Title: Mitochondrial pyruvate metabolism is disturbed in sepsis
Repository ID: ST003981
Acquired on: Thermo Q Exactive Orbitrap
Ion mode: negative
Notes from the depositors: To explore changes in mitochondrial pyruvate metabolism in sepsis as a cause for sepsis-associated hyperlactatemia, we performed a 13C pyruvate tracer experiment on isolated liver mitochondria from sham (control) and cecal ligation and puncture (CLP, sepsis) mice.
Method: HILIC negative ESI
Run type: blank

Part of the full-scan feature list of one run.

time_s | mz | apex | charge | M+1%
1448 | 406.207 | 2.9e6 | - | -
1448 | 538.349 | 2.8e6 | 1 | 30
1448 | 468.344 | 1.4e6 | - | -
1449 | 523.339 | 1.4e7 | 1 | 34
1449 | 456.305 | 3.4e6 | - | -
1449 | 227.153 | 2.5e6 | - | -
1449 | 524.370 | 2.5e6 | - | -
1449 | 586.236 | 2.2e6 | - | -
1449 | 191.020 | 2.1e6 | - | -
1449 | 522.391 | 1.6e6 | - | -
1449 | 77.674 | 1.5e6 | - | -
1449 | 554.418 | 1.3e6 | - | -
1449 | 358.185 | 1.3e6 | - | -
1449 | 558.267 | 1.2e6 | - | -
1450 | 262.121 | 1.6e6 | - | -
1450 | 182.155 | 1.0e7 | 1 | 13
1450 | 326.068 | 3.8e6 | - | -
1450 | 453.310 | 2.8e6 | - | -
1450 | 526.386 | 2.0e6 | - | -
1450 | 484.302 | 1.9e6 | - | -
1450 | 484.339 | 1.5e6 | - | -
1451 | 226.140 | 2.0e7 | - | -
1451 | 126.129 | 7.1e6 | - | -
1451 | 453.313 | 4.4e6 | - | -
1451 | 495.343 | 3.3e6 | - | -
1451 | 509.343 | 1.8e6 | - | -
1451 | 537.354 | 1.4e6 | - | -
1451 | 75.034 | 1.3e6 | - | -
1451 | 170.115 | 1.2e6 | - | -
1451 | 226.152 | 1.6e7 | 1 | 18
1451 | 497.323 | 3.4e6 | - | -
1451 | 506.360 | 1.3e6 | - | -
1452 | 525.354 | 1.6e7 | 1 | 27
1452 | 437.222 | 3.3e6 | - | -
1452 | 553.349 | 2.8e6 | - | -
1452 | 552.365 | 2.6e6 | - | -
1452 | 528.329 | 2.0e6 | - | -
1452 | 450.234 | 1.8e6 | - | -
1452 | 286.128 | 1.4e6 | - | -
1452 | 540.337 | 2.7e6 | - | -
